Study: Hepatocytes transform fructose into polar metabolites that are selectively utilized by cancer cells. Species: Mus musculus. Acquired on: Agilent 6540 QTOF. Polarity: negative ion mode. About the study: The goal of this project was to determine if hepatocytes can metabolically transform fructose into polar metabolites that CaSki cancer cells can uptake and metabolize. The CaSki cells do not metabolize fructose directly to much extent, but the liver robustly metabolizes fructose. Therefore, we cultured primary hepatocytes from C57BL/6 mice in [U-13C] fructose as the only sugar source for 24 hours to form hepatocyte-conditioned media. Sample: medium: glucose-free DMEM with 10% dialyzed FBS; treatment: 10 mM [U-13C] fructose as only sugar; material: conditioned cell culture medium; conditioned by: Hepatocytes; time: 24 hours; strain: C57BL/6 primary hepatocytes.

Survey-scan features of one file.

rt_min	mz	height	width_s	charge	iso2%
5.49	134.917	1.4e4	64	-	-
5.49	76.961	1.2e4	91	-	-
5.50	190.882	9.7e3	43	-	-
5.50	248.841	6.4e3	37	-	-
5.55	192.879	9.9e3	41	-	-
5.55	194.877	3.7e3	41	-	-
5.59	252.835	4.6e3	37	-	-
5.62	250.838	7.8e3	39	-	-
5.65	136.913	3.1e3	45	-	-
5.67	136.865	4.7e3	34	-	-
5.70	178.910	3.7e3	66	-	-
5.72	216.884	5.3e3	71	-	-
5.72	176.913	5.0e3	75	-	-
5.77	212.889	1.5e4	71	-	-
5.77	214.887	1.4e4	74	-	-
5.82	272.798	4.1e3	10	-	-
5.85	444.678	4.6e3	60	-	-
5.87	500.640	3.5e3	58	-	-
5.87	446.676	3.1e3	63	-	-
5.89	442.681	4.4e3	56	-	-
5.89	560.596	3.6e3	60	-	-
5.89	562.594	3.0e3	60	-	-
5.90	386.719	5.5e3	57	-	-
5.92	504.635	3.4e3	59	-	-
5.94	502.637	4.3e3	62	-	-
5.95	324.766	4.9e3	61	-	-
5.97	384.722	5.3e3	56	-	-
5.97	254.942	3.4e3	47	-	-
5.99	388.717	3.1e3	60	-	-
6.02	326.764	9.0e3	56	-	-
6.05	266.807	1.5e4	58	-	-
6.05	328.760	7.2e3	57	-	-
6.07	268.804	2.4e4	57	-	-
6.07	212.842	9.8e3	60	-	-
6.09	208.848	1.5e4	59	-	-
6.09	252.945	7.3e3	46	-	-
6.09	330.758	3.4e3	58	-	-
6.10	270.801	1.5e4	56	-	-
6.14	210.845	2.0e4	59	-	-
6.14	272.799	5.3e3	58	-	-
6.14	332.920	4.3e3	48	-	-
6.15	132.951	5.1e3	17	-	-
6.17	330.923	8.5e3	49	-	-
6.17	130.960	7.9e3	34	-	-
6.20	134.871	1.1e4	10	-	-
6.20	329.157	6.4e3	41	-	-
6.27	132.953	4.8e3	23	-	-
6.29	54.977	1.4e4	75	-	-
6.29	152.050	1.1e4	18	1	-
6.30	116.073	5.3e4	18	1	-
6.30	128.037	3.4e3	48	-	-
6.34	192.056	5.0e3	23	-	-
6.34	187.042	4.6e3	17	1	-
6.34	154.048	4.0e3	21	-	-
6.34	189.044	3.5e3	18	-	-
6.35	52.980	3.3e4	77	-	-
6.35	215.035	3.9e3	37	-	-
6.37	96.971	2.8e5	76	-	-
6.40	98.968	1.0e5	76	1	-
6.42	174.965	4.8e3	43	-	-
6.42	210.932	4.3e3	42	-	-
6.44	150.889	3.6e4	64	-	-
6.44	154.883	1.2e4	62	-	-
6.45	92.929	9.3e4	59	-	-
6.45	94.926	7.5e4	57	-	-
6.45	152.886	3.4e4	62	-	-
6.45	96.923	1.4e4	52	-	-
6.45	187.100	4.9e3	9	1	-
6.47	208.937	9.6e3	21	-	-
6.47	685.207	6.2e3	10	1	27
6.47	97.975	4.9e3	70	-	-
6.50	135.032	1.4e4	8	1	-
6.50	139.045	9.2e3	8	-	-
6.52	131.047	1.6e4	6	-	-
6.52	167.025	1.2e4	5	-	-
6.54	173.059	5.6e4	5	1	-
6.54	209.036	2.0e4	5	-	-
6.54	211.034	7.1e3	7	-	-
6.54	169.024	4.8e3	6	-	-
6.54	289.053	3.8e3	9	-	-
6.55	132.870	1.1e4	78	-	-
6.55	190.882	5.4e3	7	-	-
6.55	136.865	4.7e3	18	-	-
6.57	134.868	1.2e4	95	-	-
6.59	198.895	8.4e3	6	-	-
6.59	200.892	5.6e3	7	-	-
6.59	258.852	3.6e3	6	-	-
6.59	256.857	3.2e3	6	-	-
6.60	140.936	1.7e4	9	-	-
6.60	158.947	8.5e3	10	-	-
6.60	142.933	5.9e3	8	-	-
6.60	238.888	4.5e3	6	-	-
6.60	240.885	3.2e3	6	-	-
6.62	180.929	1.4e4	11	-	-
6.64	246.902	7.3e3	11	-	-
6.64	286.894	5.1e3	11	-	-
6.65	352.866	4.0e3	10	-	-
6.67	122.969	3.1e4	23	-	-
6.70	100.987	1.8e5	92	-	-
6.70	144.978	5.2e4	94	1	2
6.70	348.872	6.4e3	36	-	-
6.72	166.960	7.3e4	23	1	-
6.72	56.996	3.3e4	91	-	-
6.72	400.872	5.2e3	17	1	-
6.74	228.936	2.0e4	24	-	-
6.74	184.971	1.4e4	23	-	-
6.74	294.907	1.2e4	22	1	-
6.74	244.988	3.3e3	16	-	-
6.75	188.942	4.3e4	25	1	2
6.75	334.900	6.9e3	20	-	-
6.77	346.875	7.7e3	47	1	-
6.82	573.120	3.9e3	27	1	24
6.87	125.901	4.0e3	81	-	-
6.90	286.090	5.8e3	18	-	-
6.94	294.982	3.4e3	25	-	-
6.94	180.012	3.0e3	11	-	-
6.95	317.973	4.9e3	29	-	-
6.95	357.966	3.7e3	29	-	-
6.97	242.021	3.5e3	15	-	-
6.99	198.028	3.1e3	29	-	-
7.00	123.904	5.2e3	101	-	-
7.00	183.001	3.7e3	23	-	-
7.02	221.056	7.3e5	28	-	-
7.02	114.018	9.3e3	28	-	-
7.02	154.987	5.8e3	31	-	-
7.04	223.053	2.3e5	28	1	2
7.04	189.049	5.2e3	26	-	-
7.04	211.032	3.6e3	28	-	-
7.04	180.008	3.1e3	16	-	-
7.05	222.053	1.6e4	27	-	-
7.05	143.017	1.0e4	28	-	-
7.05	110.047	8.8e3	26	-	-
7.05	219.984	4.5e3	30	-	-
7.07	220.052	3.4e4	28	-	-
7.07	251.051	3.0e4	29	-	-
7.07	393.146	1.0e4	20	-	-
7.07	328.102	6.9e3	38	-	-
7.09	158.036	6.5e4	27	-	-
7.09	207.061	4.1e4	28	-	-
7.09	91.032	1.6e4	24	-	-
7.09	90.020	1.5e4	23	-	-
7.09	157.037	1.0e4	16	-	-
7.09	176.046	8.8e3	26	-	-
7.09	114.994	5.8e3	30	-	-
7.09	269.075	3.6e3	14	-	-
7.09	122.047	3.1e3	23	-	-
7.10	185.079	8.4e5	24	-	-
7.10	92.036	6.2e5	24	1	1
7.10	167.068	1.6e5	24	-	-
7.10	74.025	8.2e4	26	-	-
7.10	149.057	7.7e4	24	-	-
7.10	123.050	6.7e4	24	-	-
7.10	371.164	5.2e4	20	-	-
7.10	184.076	4.0e4	24	-	-
7.10	136.054	3.9e4	24	-	-
7.10	154.064	3.9e4	24	1	2
7.10	61.989	1.4e4	42	-	-
7.10	370.160	5.5e3	22	-	-
7.12	61.021	6.1e4	25	-	-
7.12	248.075	2.7e4	35	-	-
7.14	118.043	8.3e4	24	-	-
7.14	105.039	4.5e4	25	-	-
7.14	187.084	1.1e4	25	-	-
7.14	166.063	1.0e4	27	-	-
7.14	225.062	4.3e3	13	-	-
7.14	148.054	4.2e3	23	-	-
7.14	117.039	4.0e3	28	-	-
7.14	73.020	3.2e3	28	-	-
7.15	186.084	4.5e3	27	-	-
7.19	131.046	5.1e3	24	-	-
7.19	479.264	3.9e3	27	1	-
7.19	244.992	3.4e3	7	-	-
7.20	365.151	1.5e4	12	-	-
7.20	388.137	6.2e3	13	1	-
7.22	366.154	3.2e5	12	1	2
7.24	379.150	1.2e5	27	1	-
7.24	378.151	4.0e4	28	-	-
7.24	242.040	6.9e3	5	-	-
7.24	142.017	4.8e3	41	-	-
7.24	308.017	3.8e3	15	-	-
7.25	180.069	7.8e4	13	1	-
7.25	202.052	9.9e3	14	-	-
7.25	165.023	4.8e3	17	-	-
7.29	381.154	4.0e3	22	-	-
7.30	377.150	4.2e3	30	-	-
7.37	286.091	5.2e3	21	-	-
7.44	164.095	3.1e3	16	-	-
7.52	198.063	3.4e3	10	-	-
7.54	201.075	3.9e3	13	-	-
7.57	244.912	4.5e3	41	-	-
7.64	310.881	3.3e3	43	-	-
7.70	381.164	3.0e3	14	-	-
7.74	187.094	9.5e3	13	-	-
7.85	170.060	8.6e3	11	1	-
7.85	165.043	6.2e3	14	-	-
7.87	204.916	9.2e3	67	-	-
7.87	178.075	8.9e3	12	-	-
7.90	244.988	3.8e3	117	-	-
8.00	182.934	1.8e4	82	-	-
8.04	244.916	3.3e3	6	-	-
8.04	138.944	3.1e3	78	-	-
8.12	100.005	9.5e3	140	-	-
8.15	295.046	2.6e4	12	1	10
8.19	215.036	1.7e4	16	1	42
8.19	218.045	7.8e3	16	-	-
8.19	183.071	6.9e3	20	-	-
8.19	242.055	6.7e3	23	-	-
8.19	142.017	5.0e3	52	-	-
8.20	119.037	1.6e4	19	-	-
8.20	365.143	6.0e3	12	-	-
8.20	220.048	5.0e3	16	-	-
8.20	359.124	4.6e3	14	1	-
8.22	182.068	2.7e4	18	-	-
8.22	362.133	4.1e3	15	1	-
8.22	245.062	3.7e3	23	-	-
8.22	116.037	3.4e3	14	-	-
8.24	337.909	1.4e4	290	-	-
8.24	120.040	5.0e3	19	-	-
8.25	195.053	8.1e3	9	1	-
8.25	339.907	6.7e3	293	-	-
8.39	220.890	3.9e3	87	-	-
8.50	118.052	1.4e5	11	-	-
8.50	298.118	1.4e5	13	1	8
8.50	304.138	7.7e4	13	1	3
8.50	301.128	5.3e4	13	1	-
8.50	303.134	1.7e4	13	-	-
8.52	182.057	3.5e4	7	-	-
8.55	124.009	8.6e3	11	-	-
8.57	240.058	3.2e3	9	-	-
8.72	101.021	1.1e4	13	-	-
8.74	359.123	5.5e3	13	-	-
8.74	120.041	5.4e3	16	-	-
8.75	373.130	8.8e4	11	1	22
8.75	179.059	7.3e4	15	1	8
8.75	367.110	6.6e4	12	1	-
8.75	89.025	6.3e4	15	1	10
8.75	370.120	5.5e4	12	1	-
8.75	185.079	4.2e4	15	-	-
8.75	92.035	4.2e4	15	-	-
8.75	182.068	3.3e4	14	1	28
8.75	376.140	3.1e4	12	1	-
8.75	369.121	2.2e4	11	-	-
8.75	379.150	2.0e4	11	1	-
8.75	119.037	1.9e4	15	-	-
8.75	161.048	1.8e4	16	1	9
8.75	366.114	1.6e4	12	-	-
8.75	123.050	1.1e4	15	-	-
8.75	59.014	1.0e4	15	-	-
8.75	113.026	9.8e3	16	1	-
8.75	143.037	8.6e3	14	-	-
8.75	365.143	7.7e3	13	-	-
8.75	149.054	7.1e3	16	-	-
8.75	164.058	7.0e3	16	-	-
8.75	122.047	6.4e3	13	-	-
8.75	74.025	5.9e3	48	-	-
8.75	217.031	5.2e3	16	-	-
8.75	105.039	4.6e3	15	-	-
8.75	131.037	3.9e3	16	-	-
8.75	120.065	3.8e3	12	-	-
8.77	372.130	4.0e4	11	-	-
8.77	378.149	1.3e4	12	-	-
8.77	71.014	8.9e3	15	1	21
8.77	308.119	5.5e3	13	1	23
8.77	362.134	5.1e3	14	1	-
8.77	218.046	4.2e3	15	-	-
8.77	146.047	3.2e3	18	-	-
8.77	220.044	3.1e3	15	-	-
8.79	61.020	8.3e3	18	-	-
8.79	314.139	3.2e3	12	-	-
8.80	117.038	3.1e3	8	-	-
8.84	244.988	3.4e3	24	-	-
8.87	334.129	1.6e4	12	1	10
8.87	340.150	8.7e3	14	-	-
8.87	337.139	6.4e3	13	1	-
8.89	154.064	4.7e4	42	1	-
8.89	72.993	4.4e3	313	-	-
8.94	116.961	6.7e4	103	-	-
8.97	160.952	4.0e4	94	-	-
8.99	162.952	4.4e3	77	-	-
9.02	198.908	9.0e3	67	-	-
9.02	318.099	4.3e3	11	-	-
9.04	118.960	5.9e3	86	-	-
9.07	60.994	7.9e3	129	-	-
9.07	72.970	4.4e3	93	-	-
9.22	146.049	5.0e4	8	1	16
9.22	184.005	3.2e3	9	-	-
9.24	452.100	6.4e3	12	1	14
9.27	328.139	3.1e3	11	-	-
9.29	173.059	9.7e3	10	1	-
9.29	325.129	9.5e3	12	1	-
9.29	331.148	7.7e3	12	-	-
9.29	291.134	3.4e3	8	-	-
9.30	145.064	1.1e5	10	-	-
9.32	183.020	3.5e3	6	-	-
9.47	341.113	5.5e3	11	-	-
9.50	244.990	3.2e3	10	-	-
9.59	293.180	4.1e3	303	1	-
9.60	244.063	3.3e3	12	-	-
9.64	134.048	1.2e4	10	-	-
9.67	190.021	9.2e3	12	-	-
9.67	115.052	5.4e3	12	-	-
9.69	104.037	1.3e4	10	1	5
9.69	112.042	7.3e3	12	-	-
9.70	193.031	7.2e3	13	1	-
9.84	138.025	4.0e3	9	-	-
9.94	103.005	1.0e4	13	-	-
9.97	117.019	5.0e3	12	-	-
10.00	174.043	3.5e3	10	-	-
10.02	174.091	2.4e4	8	1	-
10.07	244.989	3.2e3	243	-	-
10.14	149.030	7.1e3	9	-	-
10.15	145.016	2.8e5	11	1	16
10.15	101.025	3.6e4	11	-	-
10.15	148.027	1.2e4	10	-	-
10.15	102.029	6.3e3	11	-	-
10.15	103.038	4.3e3	44	-	-
10.22	239.020	4.5e4	10	1	10
10.22	344.983	3.6e3	562	-	-
10.34	144.979	4.2e3	74	-	-
10.35	96.972	1.4e4	11	-	-
10.35	167.004	6.1e3	9	-	-
10.42	210.011	5.6e3	9	-	-
10.50	165.023	5.5e3	10	-	-
10.52	192.985	4.4e3	11	1	-
10.59	179.058	6.6e3	10	-	-
10.59	115.005	4.2e3	10	-	-
10.60	133.016	1.8e5	9	1	6
10.60	136.027	7.2e3	9	-	-
10.74	152.989	8.2e4	10	1	6
10.77	560.880	4.7e3	254	-	-
10.82	238.982	4.1e3	64	-	-
10.92	116.975	3.2e3	26	-	-
11.02	186.951	5.7e3	9	-	-
11.10	200.989	3.0e3	8	-	-
11.14	220.050	7.0e3	8	-	-
11.24	168.984	1.0e4	10	1	-
11.29	191.022	4.0e4	53	-	-
11.29	425.085	2.4e4	9	1	24
11.29	601.050	3.4e3	9	1	25
11.33	616.103	3.3e3	10	1	-
11.33	192.026	3.2e3	50	-	-
11.35	219.566	4.7e3	9	2	-
11.37	440.136	1.2e4	10	1	6
11.37	188.985	6.3e3	191	-	-
11.43	116.979	3.1e3	30	-	-
11.50	196.940	3.2e3	51	-	-
11.58	88.989	1.1e4	27	1	6
11.62	138.974	7.8e4	9	1	6
11.63	236.942	1.1e4	6	1	-
11.67	314.939	1.1e4	7	-	-
11.73	548.870	3.0e3	48	-	-
11.75	174.960	6.2e5	28	1	1
11.75	350.925	2.1e5	25	1	3
11.75	526.890	5.5e4	33	1	5
11.75	156.949	1.1e4	19	-	-
11.75	878.824	5.0e3	7	1	-
11.77	194.931	3.1e5	13	-	-
11.77	272.928	2.2e5	17	-	-
11.77	96.961	1.5e5	9	-	-
11.77	448.892	4.3e4	15	1	8
11.77	196.930	3.1e4	15	-	-
11.77	274.926	1.3e4	20	-	-
11.77	702.855	1.0e4	25	1	7
11.77	98.959	8.0e3	10	-	-
11.77	154.968	6.9e3	13	-	-
11.77	392.881	3.8e3	18	-	-
11.77	1054.785	3.7e3	14	-	-
11.77	412.839	3.4e3	19	-	-
11.77	624.856	3.3e3	10	-	-
11.78	878.820	4.3e3	21	-	-
11.78	234.927	3.1e3	18	-	-
11.80	195.931	6.0e3	14	-	-
11.82	273.931	4.5e3	20	-	-
11.87	372.903	4.5e3	27	-	-
11.93	288.987	7.2e3	88	1	11
12.17	138.986	6.5e3	68	-	-
12.25	238.982	3.7e3	81	-	-
12.33	366.988	9.6e3	74	1	8
12.35	193.028	4.5e3	13	-	-
12.63	192.026	8.9e3	84	-	-
12.65	612.763	3.7e3	15	1	38
12.72	191.023	1.2e5	84	-	-
13.03	188.986	4.1e3	275	-	-
13.12	116.984	5.4e3	93	-	-
13.18	208.980	3.4e3	7	-	-
13.30	207.018	1.0e4	49	1	-
13.32	188.990	3.6e3	7	-	-
13.35	133.016	7.4e3	59	-	-
13.52	177.006	1.2e4	56	-	-
13.70	112.939	7.3e4	11	-	-
13.70	288.905	2.6e4	13	1	12
13.70	114.935	7.7e3	12	-	-
13.72	304.968	1.1e4	13	1	17
13.72	226.885	4.0e3	7	-	-
13.78	351.314	8.1e3	162	1	-
14.00	272.929	7.7e3	28	-	-
14.15	196.978	7.7e3	12	-	-
14.22	208.980	3.0e3	10	-	-
14.72	366.987	3.6e3	86	-	-
14.75	238.895	1.3e4	12	-	-
